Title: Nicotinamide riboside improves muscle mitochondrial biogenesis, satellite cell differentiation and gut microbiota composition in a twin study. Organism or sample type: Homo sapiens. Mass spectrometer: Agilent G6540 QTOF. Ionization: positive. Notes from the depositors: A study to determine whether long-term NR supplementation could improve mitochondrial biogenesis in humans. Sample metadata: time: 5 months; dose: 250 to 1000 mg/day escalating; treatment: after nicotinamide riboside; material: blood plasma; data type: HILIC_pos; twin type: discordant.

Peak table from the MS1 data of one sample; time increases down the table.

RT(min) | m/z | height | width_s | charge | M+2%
5.92 | 185.129 | 4.5e2 | 3 | - | -
5.92 | 381.340 | 3.5e2 | 2 | - | -
5.93 | 169.097 | 5.7e2 | 18 | - | -
5.93 | 541.449 | 4.0e2 | 26 | - | -
5.93 | 199.180 | 3.9e2 | 7 | - | -
5.93 | 185.092 | 3.9e2 | 5 | - | -
5.93 | 274.273 | 3.8e2 | 7 | - | -
5.93 | 220.934 | 3.6e2 | 4 | - | -
5.94 | 151.035 | 5.1e2 | 8 | - | -
5.94 | 166.087 | 4.5e2 | 13 | - | -
5.94 | 709.525 | 4.2e2 | 4 | - | -
5.95 | 223.991 | 5.7e2 | 4 | - | -
5.95 | 663.499 | 5.1e2 | 5 | - | -
5.95 | 262.252 | 3.9e2 | 7 | - | -
5.95 | 153.102 | 3.6e2 | 6 | - | -
5.95 | 159.123 | 3.4e2 | 15 | - | -
5.96 | 136.062 | 6.7e2 | 9 | - | -
5.96 | 628.499 | 5.3e2 | 44 | - | -
5.96 | 120.065 | 5.1e2 | 12 | - | -
5.96 | 143.082 | 4.3e2 | 8 | - | -
5.96 | 289.291 | 3.6e2 | 4 | - | -
5.96 | 283.173 | 3.5e2 | 3 | - | -
5.97 | 421.167 | 6.4e2 | 13 | - | -
5.97 | 377.329 | 5.1e2 | 7 | - | -
5.97 | 271.914 | 4.9e2 | 10 | - | -
5.97 | 210.160 | 4.8e2 | 9 | - | -
5.97 | 255.944 | 4.2e2 | 10 | - | -
5.97 | 158.173 | 4.0e2 | 5 | - | -
5.97 | 223.216 | 3.6e2 | 10 | - | -
5.98 | 195.186 | 6.2e2 | 22 | - | -
5.98 | 178.122 | 5.6e2 | 14 | - | -
5.98 | 114.055 | 5.2e2 | 12 | - | -
5.98 | 365.342 | 5.2e2 | 7 | - | -
5.98 | 615.487 | 4.9e2 | 20 | - | -
5.98 | 538.539 | 4.6e2 | 37 | - | -
5.98 | 419.313 | 4.3e2 | 4 | - | -
5.98 | 181.134 | 3.6e2 | 7 | - | -
5.99 | 127.086 | 4.3e2 | 10 | - | -
5.99 | 128.081 | 4.2e2 | 5 | - | -
5.99 | 257.222 | 3.9e2 | 9 | - | -
5.99 | 211.142 | 3.8e2 | 8 | - | -
5.99 | 213.196 | 3.7e2 | 7 | - | -
5.99 | 469.393 | 3.7e2 | 8 | - | -
5.99 | 234.149 | 3.6e2 | 10 | - | -
6.00 | 158.152 | 5.3e2 | 5 | - | -
6.00 | 409.367 | 4.2e2 | 4 | - | -
6.00 | 356.191 | 3.9e2 | 6 | - | -
6.00 | 130.086 | 3.4e2 | 3 | - | -
6.01 | 282.278 | 6.9e2 | 2 | - | -
6.02 | 513.413 | 5.3e2 | 7 | - | -
6.02 | 794.651 | 5.1e2 | 7 | - | -
6.02 | 141.101 | 4.2e2 | 8 | - | -
6.02 | 409.374 | 4.0e2 | 8 | - | -
6.02 | 135.066 | 3.4e2 | 4 | - | -
6.03 | 571.463 | 7.1e2 | 12 | - | -
6.03 | 212.144 | 6.9e2 | 14 | - | -
6.03 | 428.337 | 6.1e2 | 16 | - | -
6.03 | 394.163 | 5.1e2 | 9 | - | -
6.03 | 123.055 | 4.8e2 | 21 | - | -
6.03 | 242.219 | 4.6e2 | 9 | - | -
6.03 | 300.290 | 4.4e2 | 13 | - | -
6.03 | 158.962 | 4.1e2 | 9 | - | -
6.03 | 147.076 | 3.9e2 | 4 | - | -
6.04 | 226.179 | 5.1e2 | 4 | - | -
6.04 | 212.171 | 5.1e2 | 8 | - | -
6.04 | 214.180 | 3.8e2 | 13 | - | -
6.04 | 148.097 | 3.7e2 | 9 | - | -
6.04 | 208.171 | 3.7e2 | 5 | - | -
6.05 | 377.141 | 6.3e2 | 11 | - | -
6.05 | 377.324 | 4.4e2 | 4 | - | -
6.05 | 79.989 | 4.1e2 | 6 | - | -
6.05 | 429.400 | 3.8e2 | 9 | - | -
6.05 | 101.059 | 3.6e2 | 5 | - | -
6.06 | 152.947 | 4.2e2 | 21 | - | -
6.06 | 340.354 | 4.1e2 | 6 | - | -
6.06 | 152.117 | 3.8e2 | 7 | - | -
6.07 | 396.332 | 5.0e2 | 17 | - | -
6.07 | 644.489 | 4.0e2 | 3 | - | -
6.07 | 679.508 | 3.8e2 | 7 | - | -
6.07 | 400.217 | 3.7e2 | 6 | - | -
6.07 | 153.139 | 3.6e2 | 6 | - | -
6.08 | 322.288 | 6.9e2 | 9 | - | -
6.08 | 417.213 | 4.5e2 | 5 | - | -
6.08 | 131.163 | 4.5e2 | 7 | - | -
6.08 | 576.323 | 3.6e2 | 4 | - | -
6.08 | 151.035 | 3.5e2 | 4 | - | -
6.08 | 419.059 | 3.4e2 | 4 | - | -
6.09 | 114.091 | 5.9e2 | 12 | - | -
6.09 | 557.442 | 5.1e2 | 11 | - | -
6.10 | 279.158 | 4.7e2 | 23 | - | -
6.10 | 541.451 | 4.3e2 | 23 | - | -
6.10 | 165.111 | 4.2e2 | 9 | - | -
6.10 | 300.205 | 3.9e2 | 6 | - | -
6.10 | 120.064 | 3.7e2 | 3 | - | -
6.10 | 214.253 | 3.5e2 | 13 | - | -
6.11 | 313.365 | 5.2e2 | 45 | - | -
6.11 | 162.127 | 4.7e2 | 6 | - | -
6.11 | 530.408 | 4.4e2 | 6 | - | -
6.11 | 105.042 | 3.8e2 | 8 | - | -
6.11 | 437.344 | 3.8e2 | 21 | - | -
